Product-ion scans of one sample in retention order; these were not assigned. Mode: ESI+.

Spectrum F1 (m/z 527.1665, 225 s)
181.0462=1.00
185.0772=0.22
182.0488=0.10
153.0518=0.08
325.0868=0.05
155.0676=0.04
199.0567=0.04
140.0436=0.03
154.0574=0.03
186.0799=0.02

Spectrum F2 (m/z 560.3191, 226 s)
201.1191=1.00
298.1344=0.40
173.1252=0.39
229.1135=0.31
316.1449=0.19
202.1230=0.10
351.1732=0.10
245.1822=0.09
86.0947=0.08
332.2109=0.06
299.1367=0.06
411.2162=0.05
349.1563=0.05
233.0749=0.04
174.1285=0.04
181.0448=0.04
230.1161=0.04
383.2198=0.03
183.1081=0.03
156.0986=0.03
246.1827=0.03
197.1138=0.03
347.1390=0.03
317.1452=0.03
141.1004=0.03
288.1520=0.02
429.2271=0.02
324.1889=0.02

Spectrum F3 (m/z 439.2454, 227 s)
233.0741=1.00
89.0586=0.41
133.0844=0.38
437.2418=0.30
177.1093=0.18
301.0925=0.15
231.0955=0.15
181.0446=0.14
437.2075=0.14
124.0794=0.09
102.0655=0.07
283.0195=0.06
149.0557=0.06
80.0534=0.05
215.0179=0.05
285.1092=0.05
319.1019=0.04
134.0857=0.04
227.1259=0.04
247.0820=0.04
283.0747=0.04
105.0304=0.04
166.0872=0.04
234.0807=0.04
131.0709=0.04
436.2142=0.04
151.0337=0.03
87.0431=0.03

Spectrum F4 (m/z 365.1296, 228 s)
365.1311=1.00
349.1968=0.57
251.1210=0.41
105.0310=0.28
363.1723=0.28
301.0909=0.24
215.0204=0.15
149.0561=0.13
197.0096=0.13
293.1292=0.12
285.0639=0.12
347.1811=0.12
181.0443=0.12
267.0523=0.12
347.1418=0.11
179.0006=0.11
149.0927=0.10
151.0344=0.10
105.0691=0.10
131.0829=0.09
249.1450=0.09
123.0764=0.09
167.0674=0.08
265.1386=0.08
247.0848=0.08
133.1004=0.07
321.2036=0.07
350.1929=0.07

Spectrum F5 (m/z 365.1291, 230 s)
251.1207=1.00
365.1305=0.84
349.1915=0.52
215.0193=0.27
293.1296=0.25
197.0078=0.14
233.1086=0.13
363.1805=0.12
105.0324=0.11
149.0559=0.11
249.1412=0.10
285.0574=0.10
167.0659=0.09
291.1545=0.09
141.0893=0.08
350.1965=0.08
347.1764=0.08
252.1171=0.08
160.9885=0.07
263.0735=0.07
221.1119=0.07
179.0006=0.07
181.0788=0.07
165.0824=0.07
195.0963=0.07
227.0575=0.06
159.1131=0.06
153.0866=0.06

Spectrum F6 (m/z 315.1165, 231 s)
149.0571=1.00
105.0316=0.38
156.0738=0.37
158.0048=0.13
108.0429=0.11
150.0606=0.07
157.0768=0.07
313.0744=0.07
92.0484=0.05
245.0991=0.05
158.0790=0.04
109.0460=0.04
155.0639=0.04
173.0535=0.03
154.0587=0.03
220.0150=0.03
106.0349=0.02
156.0085=0.02

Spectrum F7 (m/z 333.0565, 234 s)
149.0571=1.00
105.0316=0.27
150.0594=0.11
181.0460=0.05
106.0348=0.03
215.0180=0.03
197.0085=0.03

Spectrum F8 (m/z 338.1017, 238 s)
338.0985=1.00
215.0184=0.88
197.0068=0.68
336.1817=0.61
149.0578=0.37
285.0572=0.35
123.0797=0.27
178.9960=0.26
127.0729=0.22
105.0318=0.21
215.1208=0.20
125.0580=0.20
245.0612=0.19
267.0437=0.17
109.0615=0.17
222.1174=0.17
297.0352=0.17
145.0979=0.17
293.1742=0.16
189.0407=0.16
105.0691=0.16
321.1597=0.16

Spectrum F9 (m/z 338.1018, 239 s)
338.1004=1.00
105.0322=0.36
275.0529=0.28
277.0912=0.26
153.0901=0.24
267.0499=0.22
225.1130=0.21
197.0089=0.21
189.1236=0.20
297.0370=0.20
201.0159=0.19
257.0365=0.19
79.0539=0.19
259.0815=0.19
336.1848=0.18
163.0740=0.17
321.2126=0.17
139.1118=0.17
171.1004=0.16
137.0563=0.16
159.0815=0.16
215.0203=0.16
123.0425=0.15
239.0354=0.15
135.0785=0.15
219.0516=0.15
149.0520=0.14
161.0930=0.14

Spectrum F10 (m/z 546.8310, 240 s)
337.0982=1.00
133.0838=0.30
89.0583=0.20
338.1024=0.17
177.1084=0.15
233.0731=0.13
124.0788=0.08
144.0749=0.04
102.0670=0.04
87.0433=0.03
339.1035=0.03
155.0957=0.03
146.0904=0.03
545.1875=0.02
178.1150=0.02
166.0871=0.02
337.1531=0.02

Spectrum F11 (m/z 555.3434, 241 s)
133.0832=1.00
89.0588=0.90
277.0901=0.56
177.1086=0.43
259.0793=0.34
553.2948=0.29
102.0652=0.23
166.0867=0.20
149.0579=0.16
221.1339=0.16
124.0783=0.16
144.0750=0.16
181.0448=0.16
151.0367=0.15
80.0531=0.12
337.0945=0.11
188.0998=0.10
371.0779=0.10
155.0984=0.09
241.0691=0.09
347.1812=0.09
261.0919=0.08
367.1667=0.08
349.1496=0.08
240.1057=0.07
552.3284=0.07
260.0872=0.07
131.0664=0.07

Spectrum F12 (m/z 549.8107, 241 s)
337.0971=1.00
338.1013=0.19
233.0725=0.16
133.0836=0.12
89.0585=0.07
365.1270=0.04
177.1094=0.04
339.1031=0.04
181.0461=0.03
234.0766=0.02
144.0747=0.02

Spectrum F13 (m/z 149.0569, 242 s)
105.0338=1.00
95.0478=0.33
77.0380=0.25
149.0562=0.16
106.0372=0.10
107.0362=0.02

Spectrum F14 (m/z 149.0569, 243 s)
105.0326=1.00
95.0478=0.31
77.0384=0.21
149.0567=0.17
106.0355=0.10
96.0509=0.04

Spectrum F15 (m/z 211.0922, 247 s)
105.0319=1.00
149.0566=0.44
95.0471=0.12
106.0365=0.06
150.0592=0.04
77.0387=0.04

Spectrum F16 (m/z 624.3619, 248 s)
622.0165=1.00
539.9948=0.11
558.0055=0.04
477.9794=0.04
133.0833=0.02
475.9853=0.02

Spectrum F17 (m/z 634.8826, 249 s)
133.0839=1.00
89.0579=0.66
177.1093=0.45
407.1947=0.25
337.0975=0.25
155.0971=0.17
102.0666=0.15
633.3230=0.14
124.0786=0.14
319.1466=0.14
181.0466=0.13
321.1595=0.13
365.1273=0.13
323.1350=0.13
144.0736=0.11
409.2040=0.11
87.0428=0.08
221.1306=0.08
557.2119=0.08
407.2342=0.08
166.0880=0.08
249.1402=0.07
249.1051=0.07
131.0680=0.07
123.0416=0.07
146.0903=0.06
129.0531=0.06
301.0914=0.06

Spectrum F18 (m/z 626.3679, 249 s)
623.0197=1.00
624.0190=0.31
133.0839=0.12
540.9985=0.10
89.0586=0.08
559.0093=0.08
337.1000=0.06
622.0175=0.05
177.1071=0.05
124.0791=0.05
309.1590=0.04
478.9824=0.03
477.9778=0.03
365.1322=0.03
283.0826=0.03
301.0908=0.03
338.1019=0.03
539.9927=0.02
167.0678=0.02
87.0430=0.02
399.1880=0.02
415.1524=0.02
393.9617=0.02
623.3241=0.02
456.9779=0.02
149.0555=0.02
267.0557=0.02

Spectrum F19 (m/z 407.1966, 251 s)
251.1201=1.00
407.1939=0.88
405.1788=0.40
252.1256=0.21
293.1302=0.18
237.1552=0.18
405.2202=0.14
149.0580=0.13
257.0374=0.12
227.1181=0.11
389.1819=0.11
265.1379=0.11
233.1149=0.10
123.0788=0.09
219.1439=0.09
167.0642=0.08
125.0915=0.08
147.0779=0.07
373.1754=0.07
285.0624=0.07
149.0923=0.07
217.0786=0.06
229.0937=0.06
178.9976=0.06
141.0852=0.06
109.0639=0.06
85.0265=0.06
294.1339=0.06

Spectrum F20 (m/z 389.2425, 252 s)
389.2426=1.00
227.1231=0.14
245.1319=0.06
125.0938=0.05
189.1075=0.05
387.2195=0.05
97.0993=0.04
101.0571=0.03
185.0779=0.03
215.0181=0.03
373.1750=0.03
203.0860=0.03
171.0981=0.03
105.0318=0.03
111.0424=0.03
149.0560=0.03
305.0753=0.03
229.0668=0.02
306.0811=0.02
233.0684=0.02
276.0747=0.02
107.0459=0.02
107.0832=0.02
129.0514=0.02
294.0848=0.02
95.0478=0.02
319.0861=0.02
155.1035=0.02

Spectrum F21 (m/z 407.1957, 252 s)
407.1951=1.00
405.1812=0.29
233.0757=0.22
405.2162=0.20
251.1183=0.18
389.1869=0.13
247.0802=0.13
257.0339=0.13
93.0693=0.11
149.0569=0.10
293.1320=0.09
227.1249=0.09
107.0818=0.08
155.1030=0.08
99.0432=0.07
105.0317=0.07
255.0854=0.06
203.0890=0.06
147.0723=0.06
252.1258=0.06
189.1163=0.06
185.0792=0.06
195.1112=0.05
151.0705=0.05
123.0777=0.05
301.1426=0.05
193.1157=0.05
317.1192=0.05

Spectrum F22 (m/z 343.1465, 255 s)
163.0721=1.00
105.0310=0.98
164.0758=0.17
106.0348=0.08
133.0986=0.08
137.0935=0.07
107.0823=0.07
123.0783=0.06
119.0821=0.06
109.0629=0.06
165.0887=0.06
145.0983=0.05
95.0477=0.05
193.1554=0.05
99.0428=0.05
155.1042=0.04
141.0878=0.04
267.1524=0.04
179.1039=0.04
93.0668=0.04
149.0930=0.03
247.0802=0.03
95.0832=0.03
174.1011=0.03
121.0624=0.03
267.0478=0.03
165.1229=0.03
99.0777=0.03

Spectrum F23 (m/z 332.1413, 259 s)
149.0565=1.00
105.0317=0.24
209.1123=0.09
150.0598=0.07
125.0567=0.03
127.1084=0.02

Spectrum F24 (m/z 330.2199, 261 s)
149.0565=1.00
105.0317=0.22
209.1127=0.12
150.0601=0.07
125.0561=0.07
191.1013=0.03
127.1090=0.03
181.1187=0.03
155.1043=0.03
163.1073=0.02

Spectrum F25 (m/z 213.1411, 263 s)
105.0321=1.00
149.0569=0.47
95.0463=0.12
106.0349=0.07
150.0591=0.05
91.0522=0.04
77.0366=0.03
93.0681=0.02
193.0352=0.02

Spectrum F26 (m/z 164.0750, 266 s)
105.0329=1.00
95.0477=0.32
77.0379=0.23
106.0360=0.09
96.0513=0.02

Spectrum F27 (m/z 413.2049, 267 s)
413.2047=1.00
296.0900=0.19
149.0574=0.17
105.0318=0.16
411.1906=0.16
215.0184=0.15
411.1563=0.10
149.0911=0.10
107.0840=0.07
125.0916=0.07
191.1002=0.07
131.0807=0.07
109.0616=0.07
351.1307=0.07
125.0584=0.06
95.0844=0.06
179.0000=0.06
163.0729=0.06
295.0805=0.06
227.1260=0.06
197.0083=0.06
410.2478=0.05
151.0697=0.05
179.1029=0.05
155.1053=0.05
205.1253=0.05
127.1093=0.05
209.1158=0.05

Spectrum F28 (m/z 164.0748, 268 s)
105.0330=1.00
95.0476=0.33
77.0384=0.21
106.0361=0.07
96.0516=0.02

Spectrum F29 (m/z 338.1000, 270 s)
338.1013=1.00
105.0310=0.36
336.1753=0.35
197.0083=0.26
215.0197=0.21
219.0553=0.18
107.0837=0.17
109.0612=0.17
285.0583=0.17
83.0475=0.14
147.0789=0.14
209.1154=0.13
193.0833=0.13
81.0708=0.12
95.0838=0.12
123.0767=0.11

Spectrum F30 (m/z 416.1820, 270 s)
149.0565=1.00
105.0315=0.20
150.0595=0.15
99.0416=0.11
125.0942=0.07
233.0773=0.07
414.3241=0.06
145.0460=0.06
106.0346=0.06
89.0587=0.05
193.0800=0.05
151.0718=0.04
147.1140=0.04
163.1072=0.04
261.1094=0.04
99.0794=0.04
167.1059=0.04
121.0992=0.03
161.0948=0.03
296.0913=0.03
137.0901=0.03
197.0098=0.03
191.1032=0.03
151.1135=0.03
95.0817=0.03
97.1005=0.03
125.0559=0.03
167.0685=0.03

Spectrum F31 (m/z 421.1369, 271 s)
421.1367=1.00
105.0310=0.47
419.2336=0.34
215.0181=0.27
258.0958=0.24
149.0560=0.23
197.0081=0.22
180.9858=0.20
204.0396=0.17
313.0884=0.13
163.0708=0.12
191.0593=0.11
124.0815=0.11
149.0918=0.11
399.1039=0.11
302.1420=0.10
125.0934=0.10
162.9772=0.10
295.0799=0.09
311.0527=0.09
135.0785=0.09
209.0622=0.09
247.0756=0.08
229.1380=0.08
189.0874=0.08
262.1068=0.07
294.1243=0.07
304.1312=0.07

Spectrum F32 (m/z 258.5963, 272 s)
105.0314=1.00
215.0173=0.60
197.0071=0.45
163.0712=0.39
178.9973=0.26
160.9877=0.14
106.0344=0.10
216.0208=0.05
164.0741=0.05
211.0230=0.05
95.0473=0.05
229.0321=0.05
233.0276=0.04
198.0107=0.04
77.0383=0.03
191.0546=0.03
209.0642=0.02
130.9978=0.02
180.0005=0.02
193.0119=0.02

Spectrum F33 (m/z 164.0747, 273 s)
105.0327=1.00
95.0472=0.28
77.0376=0.21
106.0358=0.07

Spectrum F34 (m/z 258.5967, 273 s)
105.0315=1.00
215.0174=0.70
197.0071=0.52
163.0713=0.36
178.9974=0.30
160.9877=0.15
106.0348=0.09
216.0211=0.07
95.0474=0.06
164.0740=0.05
233.0268=0.05
211.0237=0.05
151.0241=0.04
229.0321=0.04
198.0108=0.04
193.0125=0.03
77.0374=0.03
133.0139=0.03
209.0645=0.03
180.0016=0.02
149.0082=0.02

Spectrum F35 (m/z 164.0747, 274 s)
105.0325=1.00
95.0474=0.27
77.0377=0.21
106.0362=0.08

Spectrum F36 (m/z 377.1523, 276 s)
258.0949=1.00
215.0173=0.67
295.0775=0.51
197.0074=0.44
313.0874=0.29
105.0311=0.26
178.9970=0.23
197.0779=0.22
206.0815=0.13
160.9877=0.11
191.0536=0.11
209.0625=0.11
277.0670=0.08
216.0201=0.06
296.0821=0.06
259.0968=0.06
145.0663=0.06
255.0453=0.05
233.0254=0.05
173.0444=0.05
314.0919=0.04
319.0412=0.04
166.0527=0.04
163.0712=0.04
149.0552=0.04
157.0478=0.03
237.0374=0.03
198.0099=0.03

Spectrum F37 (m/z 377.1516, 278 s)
258.0950=1.00
215.0169=0.68
295.0775=0.58
197.0066=0.47
313.0869=0.31
197.0781=0.25
105.0312=0.24
178.9968=0.24
206.0823=0.14
191.0535=0.12
209.0631=0.12
277.0679=0.12
160.9864=0.10
145.0662=0.10
296.0809=0.08
259.0974=0.06
255.0476=0.05
216.0206=0.05
233.0263=0.05
314.0909=0.04
154.0706=0.04
198.0096=0.04
173.0441=0.03
237.0366=0.03
207.0485=0.03
157.0482=0.03
189.0391=0.03
319.0412=0.03

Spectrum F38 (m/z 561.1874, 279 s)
323.0721=1.00
341.0823=0.78
313.0871=0.56
295.0773=0.45
215.0171=0.38
197.0082=0.22
324.0748=0.17
261.1028=0.16
178.9968=0.11
342.0860=0.08
277.0686=0.08
314.0934=0.07
321.1549=0.06
296.0807=0.06
323.1734=0.05
255.0456=0.05
160.9879=0.04
325.1577=0.04
417.1154=0.04
515.1885=0.04
399.0991=0.03
143.0785=0.03
237.0370=0.03
105.0308=0.03
125.0943=0.03
233.0263=0.03
323.1396=0.03
216.0204=0.03

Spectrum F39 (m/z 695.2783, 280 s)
457.1626=1.00
387.1951=0.43
458.1652=0.25
369.1844=0.21
301.0869=0.09
353.2190=0.08
367.1993=0.08
459.1634=0.06
287.0709=0.05
388.1956=0.03
245.0648=0.03
379.1704=0.03
351.1584=0.03
401.1364=0.03
366.1349=0.03
305.0816=0.03
319.0955=0.03
351.2073=0.03
287.1138=0.03
365.1695=0.03
365.1317=0.02
693.3912=0.02
249.0570=0.02
461.1540=0.02
693.3480=0.02
261.0944=0.02
383.1637=0.02

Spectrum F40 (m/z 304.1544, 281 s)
215.0182=1.00
197.0075=0.63
269.1000=0.61
287.1084=0.59
105.0312=0.47
247.0792=0.39
178.9974=0.29
231.0853=0.28
191.0547=0.22
229.0699=0.22
295.0795=0.20
160.9865=0.18
271.1155=0.15
251.0883=0.14
165.1215=0.13
217.0666=0.13
209.0666=0.11
216.0218=0.11
233.0242=0.10
253.1066=0.10
115.0058=0.07
207.0458=0.07
95.0478=0.07
149.0065=0.07
107.0832=0.07
119.0846=0.07
81.0689=0.06
288.1116=0.06

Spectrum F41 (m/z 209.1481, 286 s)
105.0313=1.00
149.0559=0.63
193.0718=0.14
95.0469=0.11
169.0717=0.10
77.0379=0.04
105.0663=0.04
167.0557=0.04
123.0759=0.03
95.0830=0.03
106.0407=0.02
149.0295=0.02
150.0571=0.02

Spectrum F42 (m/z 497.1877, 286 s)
261.1028=1.00
259.0873=0.36
497.1856=0.22
437.1668=0.21
377.1483=0.13
262.1078=0.11
317.1275=0.08
175.1067=0.08
117.0672=0.08
438.1704=0.06
260.0904=0.04
378.1486=0.04
157.0958=0.03
257.1078=0.03
495.2785=0.03
133.0976=0.03
95.0456=0.03
131.0808=0.03
235.1245=0.02
318.1295=0.02
439.1708=0.02
495.3185=0.02
135.0770=0.02

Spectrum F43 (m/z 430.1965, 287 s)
149.0560=1.00
235.1272=0.39
175.1072=0.22
105.0308=0.11
133.0977=0.08
150.0583=0.08
193.0796=0.06
157.0975=0.06
227.1214=0.05
113.0565=0.05
89.0585=0.04
247.1112=0.04
115.0357=0.04
427.2595=0.04
193.1211=0.03
131.0810=0.03
176.1102=0.03
215.0177=0.03
236.1308=0.03
147.1142=0.03
159.0602=0.03
248.1145=0.02
117.0696=0.02
109.1000=0.02
428.2591=0.02
123.0767=0.02
133.0602=0.02
147.0758=0.02

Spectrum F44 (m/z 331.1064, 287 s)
149.0558=1.00
105.0315=0.29
331.1063=0.14
150.0594=0.11
123.0783=0.02
106.0349=0.02

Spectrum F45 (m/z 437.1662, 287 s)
435.1516=1.00
235.1269=0.24
377.1482=0.16
175.1081=0.13
437.1627=0.11
435.2255=0.09
435.2599=0.06
133.0980=0.06
317.1300=0.06
378.1512=0.04
236.1319=0.04
147.1131=0.02

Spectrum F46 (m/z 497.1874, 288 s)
259.0874=1.00
261.1030=0.64
260.0902=0.16
497.1871=0.13
437.1690=0.11
377.1468=0.08
262.1064=0.08
175.1076=0.06
317.1292=0.05
117.0666=0.04
438.1684=0.04
131.0828=0.03
495.2525=0.02
197.0882=0.02

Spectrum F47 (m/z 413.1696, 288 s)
125.0929=1.00
149.0552=0.53
97.0984=0.50
189.1061=0.44
227.1216=0.40
171.0965=0.40
107.0824=0.18
83.0838=0.18
105.0307=0.14
259.0857=0.11
261.1013=0.11
135.0771=0.09
143.1028=0.08
175.1056=0.08
150.0599=0.07
153.0896=0.07
97.0637=0.07
155.1034=0.06
126.0964=0.06
228.1298=0.06
149.0933=0.05
235.1284=0.05
215.0201=0.05
165.0852=0.05
117.0653=0.05
245.0664=0.05
411.2239=0.04
81.0700=0.04

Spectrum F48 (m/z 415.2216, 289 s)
125.0929=1.00
97.0991=0.57
415.2217=0.39
189.1059=0.38
227.1231=0.29
171.0979=0.28
83.0840=0.27
107.0830=0.23
149.0564=0.12
261.1047=0.11
143.1042=0.09
153.0883=0.09
135.0751=0.09
126.0962=0.07
79.0546=0.07
228.1262=0.07
81.0683=0.07
98.1039=0.06
105.0311=0.06
93.0668=0.05
397.2123=0.05
245.1290=0.05
175.1083=0.04
97.0627=0.04
117.0675=0.04
190.1111=0.04
133.0984=0.04
145.0967=0.04

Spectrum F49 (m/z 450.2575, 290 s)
245.1318=1.00
227.1224=0.73
189.1073=0.53
125.0934=0.44
171.0979=0.31
415.2230=0.16
97.0993=0.15
397.2097=0.14
246.1353=0.13
153.0858=0.11
228.1245=0.11
107.0827=0.08
245.0614=0.06
447.2271=0.05
197.0096=0.05
190.1090=0.05
416.2242=0.05
398.2150=0.05
267.1131=0.05
83.0836=0.04
263.0779=0.04
447.2652=0.04
109.0999=0.04
163.0734=0.04
135.0786=0.03
98.1035=0.03
111.0780=0.03
149.0551=0.03

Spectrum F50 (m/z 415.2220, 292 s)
125.0927=1.00
227.1224=0.63
97.0987=0.53
189.1076=0.48
171.0973=0.35
415.2219=0.32
107.0826=0.31
83.0844=0.25
135.0763=0.14
153.0872=0.12
228.1249=0.09
126.0970=0.09
190.1092=0.08
98.1021=0.06
397.2139=0.06
79.0536=0.05
143.1035=0.05
172.1025=0.05
95.0480=0.04
167.1020=0.04
261.1031=0.04
83.0477=0.04
245.1270=0.04
95.0830=0.04
101.0576=0.03
105.0692=0.03
131.0817=0.03
149.0560=0.03

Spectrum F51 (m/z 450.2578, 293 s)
227.1216=1.00
245.1320=0.61
125.0927=0.44
189.1072=0.36
415.2238=0.28
397.2137=0.18
171.0971=0.18
97.0992=0.16
228.1252=0.12
246.1360=0.09
416.2240=0.08
107.0829=0.06
153.0871=0.05
245.0651=0.05
301.0885=0.05
126.0958=0.05
190.1101=0.04
263.0748=0.04
398.2148=0.04
83.0846=0.03
135.0776=0.03
227.0542=0.03
172.1002=0.02
447.2250=0.02

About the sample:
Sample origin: Homo sapiens
Instrument: maXis
Preparation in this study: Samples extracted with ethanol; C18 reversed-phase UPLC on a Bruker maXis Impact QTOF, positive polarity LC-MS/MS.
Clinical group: healthy late preterm infant
Method: C18 RP-UPLC maXis Impact positive mode
Material: oral cavity swab
Keywords: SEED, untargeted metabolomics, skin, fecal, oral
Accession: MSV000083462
